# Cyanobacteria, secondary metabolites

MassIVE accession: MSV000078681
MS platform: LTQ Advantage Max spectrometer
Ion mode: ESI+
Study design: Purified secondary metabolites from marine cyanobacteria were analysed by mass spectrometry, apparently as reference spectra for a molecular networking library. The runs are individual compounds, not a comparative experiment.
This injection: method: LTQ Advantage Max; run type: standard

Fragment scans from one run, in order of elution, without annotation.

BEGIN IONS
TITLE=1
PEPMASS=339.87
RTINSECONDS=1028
293.0208 100
321.0999 92
116.0556 67
117.1179 34
114.1217 27
292.2511 25
322.0858 18
197.9475 18
294.2122 15
115.0588 12
168.1219 10
224.1818 10
199.0510 10
167.0334 8
240.0176 6
169.9855 6
223.1921 5
170.9727 5
200.1436 5
241.1328 4
275.2607 4
180.1976 3
118.1039 3
196.8777 3
179.0419 2
169.1344 2
207.2254 2
330.8204 2
END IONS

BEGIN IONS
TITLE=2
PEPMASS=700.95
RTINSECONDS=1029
360.1666 100
361.1271 93
362.1525 23
363.1917 23
384.4069 3
344.3723 3
345.2244 3
END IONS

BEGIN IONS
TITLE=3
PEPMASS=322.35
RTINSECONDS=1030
116.0289 100
189.2222 21
207.0936 19
276.2281 18
179.0878 13
114.1034 11
119.1177 5
147.0855 5
133.1732 5
123.0935 4
95.0378 4
111.0539 3
226.2162 2
137.0966 2
135.0598 2
END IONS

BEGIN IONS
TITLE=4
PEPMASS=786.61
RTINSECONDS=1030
672.2338 100
560.9495 44
603.5786 43
294.8225 42
593.0552 40
670.5564 39
714.3973 37
648.4790 37
593.8723 37
563.3608 31
530.4375 30
668.5958 28
727.8035 24
561.9128 20
621.7646 20
394.8010 19
542.1266 19
470.2097 19
524.4515 18
637.3083 17
355.0822 16
551.2430 15
755.3792 15
566.7184 13
514.1505 13
394.0059 12
417.0007 10
750.1438 10
END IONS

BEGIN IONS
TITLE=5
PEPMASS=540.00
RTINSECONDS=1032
379.3745 100
522.2395 59
293.1468 38
521.0916 33
378.2431 30
467.6870 29
359.3240 23
411.3054 21
193.0361 18
493.3042 18
377.2817 16
426.2550 15
292.3421 14
523.0616 13
237.2532 13
491.9716 13
339.2758 10
294.0257 10
284.1198 9
466.3293 9
439.8611 8
354.1564 7
238.0400 7
261.2749 7
324.0320 7
506.0297 6
468.4339 6
471.4019 6
END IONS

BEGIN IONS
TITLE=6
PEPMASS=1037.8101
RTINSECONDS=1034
969.6013 100
965.8839 74
900.1927 61
810.1855 53
977.5874 50
741.7922 44
638.0356 36
963.9542 35
438.1563 34
723.9192 32
936.5352 25
937.5664 24
1019.4076 22
837.7261 22
488.2979 21
683.9891 18
435.1417 15
922.3789 12
1005.6469 8
589.9391 5
END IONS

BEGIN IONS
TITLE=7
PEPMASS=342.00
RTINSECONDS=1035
323.3818 100
324.2302 37
322.2354 24
280.2056 16
118.9854 11
294.7764 9
136.1305 8
299.2244 7
296.1625 6
326.3314 6
170.1313 5
114.1554 5
297.8171 4
192.1319 4
300.8441 4
327.8494 3
117.0991 3
226.2018 3
195.1591 2
END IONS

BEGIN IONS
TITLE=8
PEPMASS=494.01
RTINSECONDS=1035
292.1882 100
359.3976 43
192.8170 32
308.2520 28
384.1548 16
376.3128 15
379.8835 14
475.1798 12
394.1508 12
362.3761 11
476.2035 10
378.2665 6
350.1730 6
397.4828 6
457.7785 6
395.3398 5
448.5116 5
193.7671 4
391.9081 4
377.4289 4
387.4540 3
461.9894 3
297.9127 3
363.1266 2
383.3570 2
342.2933 2
411.7436 2
209.1527 2
END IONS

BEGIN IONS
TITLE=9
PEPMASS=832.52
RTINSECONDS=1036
522.2301 100
521.2532 79
607.4065 55
760.2002 52
470.1692 40
606.8008 27
796.1582 20
717.7087 20
577.1265 19
681.5175 19
471.4359 17
746.2494 17
608.3286 16
814.4923 16
679.3481 13
653.1584 12
746.9529 11
492.2815 11
813.5750 10
374.3499 9
578.4725 9
647.4346 8
662.8528 7
452.2452 7
493.1126 6
384.7935 6
761.4011 6
535.3361 5
END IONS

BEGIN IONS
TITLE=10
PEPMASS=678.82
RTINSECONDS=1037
362.2425 100
339.1120 42
344.3945 39
363.3677 28
660.4008 27
509.1335 16
384.2498 14
460.3517 13
307.1512 12
464.4709 11
533.4374 11
659.7532 9
376.1421 9
642.2911 8
387.4117 7
578.3798 7
388.0519 7
643.6020 6
295.1981 6
357.8203 5
661.2303 5
423.8981 5
579.0934 5
389.9315 4
603.1040 4
635.1899 4
317.2186 4
470.4138 4
END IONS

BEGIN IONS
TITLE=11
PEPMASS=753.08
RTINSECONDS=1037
412.0727 100
413.0609 86
362.1508 36
363.1921 34
376.2018 20
384.3495 11
414.2419 10
377.2509 10
735.0740 7
344.1481 5
383.2933 5
585.1312 5
638.5995 4
345.0718 4
616.5168 3
734.2911 3
705.3330 3
606.1366 3
312.1039 3
706.3765 3
572.4521 2
358.9290 2
621.1779 2
607.4733 2
579.9777 2
353.3268 2
336.3179 2
END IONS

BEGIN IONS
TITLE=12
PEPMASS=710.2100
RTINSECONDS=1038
692.4290 100
472.2076 63
454.2059 47
236.0595 45
610.2763 43
595.7338 38
469.2820 33
456.5198 30
691.4618 28
371.2825 26
637.4260 25
384.1866 25
516.3685 24
674.2907 24
501.0641 19
673.1104 18
650.7323 16
473.0190 16
546.5021 14
573.2798 13
576.9616 13
485.6823 13
594.3262 12
509.9297 11
675.0942 11
278.2697 11
446.6838 10
576.0338 10
END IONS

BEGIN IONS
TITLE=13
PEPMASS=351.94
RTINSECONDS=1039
334.1496 100
306.2866 44
116.1307 36
219.0926 26
218.1947 24
305.3223 22
333.3470 20
228.2886 19
154.1566 18
291.3329 16
191.2188 14
184.1758 13
250.3017 12
239.1761 10
320.0228 10
210.1946 7
207.1019 7
221.9675 7
126.1453 7
308.2947 6
145.0527 6
189.2143 6
341.1945 5
179.1340 5
282.2785 4
224.2817 4
240.0013 4
258.0143 4
END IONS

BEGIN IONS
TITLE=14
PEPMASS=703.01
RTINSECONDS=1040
362.1459 100
363.1432 90
345.2193 13
344.1776 10
END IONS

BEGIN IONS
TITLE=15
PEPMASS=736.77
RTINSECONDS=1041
718.0591 100
590.4302 52
700.4753 38
498.5719 34
380.2294 32
591.3518 31
699.8137 19
384.4025 18
718.8818 16
457.2631 14
456.3685 14
379.3844 13
550.0955 12
363.1018 12
664.8428 11
474.4292 10
480.3718 10
293.2532 9
366.4013 9
398.3641 9
378.2365 9
734.3929 9
603.2390 8
512.4124 8
342.0344 8
664.0621 8
362.1243 8
335.1517 8
END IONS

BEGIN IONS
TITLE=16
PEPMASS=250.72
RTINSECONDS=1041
223.0503 100
147.0322 27
219.1888 25
190.2376 21
135.1569 20
173.0649 18
222.0183 17
153.0134 13
232.1576 12
233.0541 10
189.2306 10
241.8448 8
111.0541 7
137.1548 6
190.9219 5
167.2082 4
END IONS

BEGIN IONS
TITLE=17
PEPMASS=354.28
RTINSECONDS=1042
208.1008 100
193.1310 47
336.0830 34
322.3623 33
223.0391 19
171.1097 14
252.0375 12
116.1460 12
226.1581 6
240.2274 5
114.0837 5
337.1789 3
224.2861 2
END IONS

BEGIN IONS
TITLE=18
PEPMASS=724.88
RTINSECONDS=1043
385.1974 100
384.1862 75
362.1505 12
386.2259 10
706.3870 7
705.6019 5
704.0070 4
588.2281 3
421.1122 3
707.2489 3
344.2108 2
END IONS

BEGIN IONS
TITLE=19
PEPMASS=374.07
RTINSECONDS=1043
356.2448 100
259.0865 49
338.1696 18
276.9919 17
320.2856 9
261.1223 5
327.9829 4
116.0675 3
312.3113 2
363.9662 2
271.0988 2
END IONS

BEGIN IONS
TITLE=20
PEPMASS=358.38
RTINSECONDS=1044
191.1335 100
261.0244 65
172.9916 6
276.9874 5
161.1401 5
106.1463 5
349.1981 4
314.3336 4
323.3386 4
330.2424 4
313.0573 3
138.0391 3
349.9680 3
152.0363 3
116.0029 3
295.0727 2
178.0821 2
END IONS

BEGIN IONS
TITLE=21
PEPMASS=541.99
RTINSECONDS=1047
524.1118 100
523.1345 63
310.2622 63
506.3664 23
451.9521 22
495.7364 16
338.0678 16
505.4766 14
379.1039 9
513.8778 7
425.1814 6
468.9296 6
199.1133 5
395.0087 5
292.1914 5
302.2169 5
354.2396 5
423.0814 4
347.4316 4
384.2215 4
337.2843 4
382.2240 4
437.2088 4
502.2304 4
435.7621 3
525.5786 3
244.2955 3
377.3296 3
END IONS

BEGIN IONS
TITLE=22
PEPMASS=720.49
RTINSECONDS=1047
380.2863 100
384.1686 86
381.2696 28
385.0510 17
701.1575 13
702.4178 11
378.3120 10
366.1541 7
551.5579 6
480.3249 6
379.1884 4
533.8723 4
689.3733 4
495.4005 3
584.5250 3
437.1635 3
561.4472 3
357.9339 3
619.5957 3
673.5184 3
684.4646 3
345.0261 3
658.7930 3
553.0718 3
562.5331 3
496.5778 3
350.8202 2
307.1290 2
END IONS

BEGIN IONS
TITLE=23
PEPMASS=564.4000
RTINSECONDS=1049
492.2866 100
380.1378 56
491.6741 20
546.2589 13
308.1448 13
493.2886 12
324.2217 4
381.2803 4
378.3221 3
END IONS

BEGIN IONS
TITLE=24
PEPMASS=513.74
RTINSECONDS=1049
400.0447 100
444.7791 15
477.2885 14
414.2322 13
467.8022 11
484.8149 11
454.0882 11
177.0611 10
463.5378 9
307.7697 7
400.6674 6
440.0929 6
282.2695 6
409.3145 5
193.1545 5
495.8536 4
302.2686 3
367.1302 3
320.1601 3
420.3062 3
466.9499 3
322.2477 3
229.1420 3
385.3163 3
476.0080 2
377.4461 2
318.2392 2
355.3245 2
END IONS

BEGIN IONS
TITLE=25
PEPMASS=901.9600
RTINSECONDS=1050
601.7094 100
628.3526 98
787.4225 97
517.3929 86
703.6239 82
804.4191 74
764.0643 74
816.4265 62
765.1205 55
555.2609 51
531.2203 49
883.5580 48
855.6183 46
832.0009 46
708.2030 46
562.3788 43
403.9398 38
801.4227 31
729.3446 30
380.0534 25
828.6559 25
394.3260 24
734.2404 22
409.6555 15
546.2618 13
800.4540 12
866.6390 6
END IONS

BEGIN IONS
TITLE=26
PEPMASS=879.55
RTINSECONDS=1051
742.8484 100
778.3097 78
743.4514 66
746.3861 63
759.8367 49
757.4792 34
687.5823 32
442.1287 32
829.8577 30
790.0907 24
860.6311 23
842.1539 19
653.1932 19
734.5671 18
561.4501 17
453.3262 16
808.3502 12
654.9786 11
820.5603 8
712.5861 7
667.2331 7
834.5468 4
END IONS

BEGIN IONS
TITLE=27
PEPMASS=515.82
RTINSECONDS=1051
401.4301 100
400.1073 70
497.1465 39
380.2091 28
497.9405 24
505.7524 20
458.6525 18
339.1975 14
441.3530 13
435.1257 12
423.1315 11
400.7137 11
361.6835 10
345.1583 10
322.3104 9
321.2231 9
495.0229 9
479.4743 8
334.7538 7
470.4544 7
350.3189 6
468.7256 6
309.0458 6
301.2547 5
221.1792 5
378.0106 5
354.1499 5
411.0765 4
END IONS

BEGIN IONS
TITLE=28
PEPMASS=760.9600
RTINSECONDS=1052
547.3149 100
689.2759 74
292.0027 55
743.1897 46
529.2960 42
376.1440 41
378.3408 39
408.2236 35
274.2421 33
358.9732 30
742.3210 23
390.3754 22
688.3754 22
536.4279 22
544.2316 19
360.2711 18
521.0896 18
407.4295 17
725.1615 17
414.3082 15
659.4293 14
543.1984 12
432.3481 12
398.1519 11
687.0537 10
357.9836 10
590.1884 10
384.2787 10
END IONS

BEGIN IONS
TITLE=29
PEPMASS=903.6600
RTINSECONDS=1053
564.3530 100
563.7092 52
565.6005 28
566.2269 23
731.1855 21
885.0182 16
630.5273 15
503.3247 13
821.1681 13
623.2304 12
529.2399 9
741.8464 9
479.9514 9
494.0477 9
588.0083 7
806.6088 6
835.4977 6
884.2954 6
654.6106 6
580.2111 6
605.2983 6
824.4829 6
566.9067 5
742.4868 5
550.6705 5
867.3612 4
482.7439 3
813.4561 3
END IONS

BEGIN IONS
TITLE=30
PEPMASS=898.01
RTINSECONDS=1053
761.2047 100
586.1747 87
798.5262 36
865.1340 27
853.8621 23
700.5913 20
729.7873 17
785.3986 16
737.8927 16
564.0063 14
643.9462 14
587.6537 9
745.1091 5
824.7086 4
731.1287 3
END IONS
